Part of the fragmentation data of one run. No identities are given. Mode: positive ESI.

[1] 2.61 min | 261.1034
**main peaks (>20%)** 98.930	114.013	116.944	120.040	134.959	152.971	170.037	185.964	200.989
**other peaks (<20%)** 70.012	84.033	86.011	101.904	103.009	110.028	121.044	140.978	141.029	156.043	156.994	157.981	158.965	167.948	176.977	182.977	187.094	194.992	214.998

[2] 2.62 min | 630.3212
**main peaks (>20%)** 244.108	630.326
**other peaks (<20%)** 70.012	127.048	129.063	147.040	155.048	217.095	227.081	229.131	240.111	245.110	255.088	268.110	272.118	359.196	369.182	387.192	391.188	422.196	484.252	518.238	614.294

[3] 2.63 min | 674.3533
**main peaks (>20%)** 244.107	504.242
**other peaks (<20%)** 70.012	127.046	143.082	147.040	155.046	171.045	171.078	217.095	227.081	229.096	229.128	233.105	234.107	245.109	261.104	268.147	376.175	407.184	414.233	458.215	505.240	672.336

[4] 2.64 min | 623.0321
**main peaks (>20%)** 477.985	540.004	558.014	623.031
**other peaks (<20%)** 289.928	331.940	351.947	353.943	393.960	413.967	415.962	455.980	457.977	475.988	541.009

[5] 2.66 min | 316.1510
**main peaks (>20%)** 272.117
**other peaks (<20%)** 70.012	104.008	112.044	149.024	155.083	157.073	176.958	183.095	194.972	195.051	200.124	201.097	212.985	213.062	227.090	229.132	255.088	273.119

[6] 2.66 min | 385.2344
**main peaks (>20%)** 127.047	155.048	215.113	272.142
**other peaks (<20%)** 70.012	86.047	110.027	128.051	129.063	143.082	169.102	171.082	216.116	226.131	255.113

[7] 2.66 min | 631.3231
**main peaks (>20%)** 415.210	631.324
**other peaks (<20%)** 70.012	112.045	120.040	127.047	155.047	171.046	183.096	186.094	213.060	227.089	229.131	230.135	243.114	244.107	255.088	272.116	284.107	302.118	375.171	386.140	403.166	416.215	501.212	518.233	614.296	615.297

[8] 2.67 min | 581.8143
**main peaks (>20%)** 143.081	171.044	183.119	353.205	411.720	412.218	496.759	497.259	555.288
**other peaks (<20%)** 70.012	86.011	127.047	143.046	155.048	171.083	184.120	211.117	268.109	268.147	344.169	381.202	410.232	438.228	440.230	440.737	442.233	497.761	556.287

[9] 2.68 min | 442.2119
**main peaks (>20%)** 74.008	83.995	86.048	101.026	102.010	110.028	116.029	129.063	140.034	173.060	181.030	185.063	199.044	203.076	217.057	227.042	231.073	235.096	245.055	253.109
**other peaks (<20%)** 70.011	156.043	166.029	168.034	226.094	244.108	346.111	374.109

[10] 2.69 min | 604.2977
**main peaks (>20%)** 136.038	169.102	197.100	227.079	233.105	261.103	326.157	360.180	441.227	489.230	490.233	604.298
**other peaks (<20%)** 70.011	72.029	116.029	198.103	201.097	228.082	229.095	234.110	245.091	262.107	293.096	327.160	342.169	361.185	442.233	461.235

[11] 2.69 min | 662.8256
**main peaks (>20%)** 110.028	116.028	203.075	231.075	245.057	253.109	346.111	475.163	662.825
**other peaks (<20%)** 102.010	129.063	185.062	204.081	217.057	235.097	244.104	314.159	347.120	358.149	457.151	490.260	494.300	547.773	591.293	591.792	605.292	605.791	609.331

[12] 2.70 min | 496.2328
**main peaks (>20%)** 70.012	83.995	86.047	101.026	102.011	110.029	116.029	129.064	140.035	156.042	173.060	203.076	217.056	227.079	228.111	235.094	245.055	251.128	253.108	311.108	454.146
**other peaks (<20%)** 74.008	171.044	217.093	226.095	226.133	244.108	299.192

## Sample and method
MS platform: impact HD
Sample: run type: medium control; setting: anaerobic; medium: diluted BHI; treatment: coffee extract; extract: 50% methanol-water; time: 48 h
Dataset: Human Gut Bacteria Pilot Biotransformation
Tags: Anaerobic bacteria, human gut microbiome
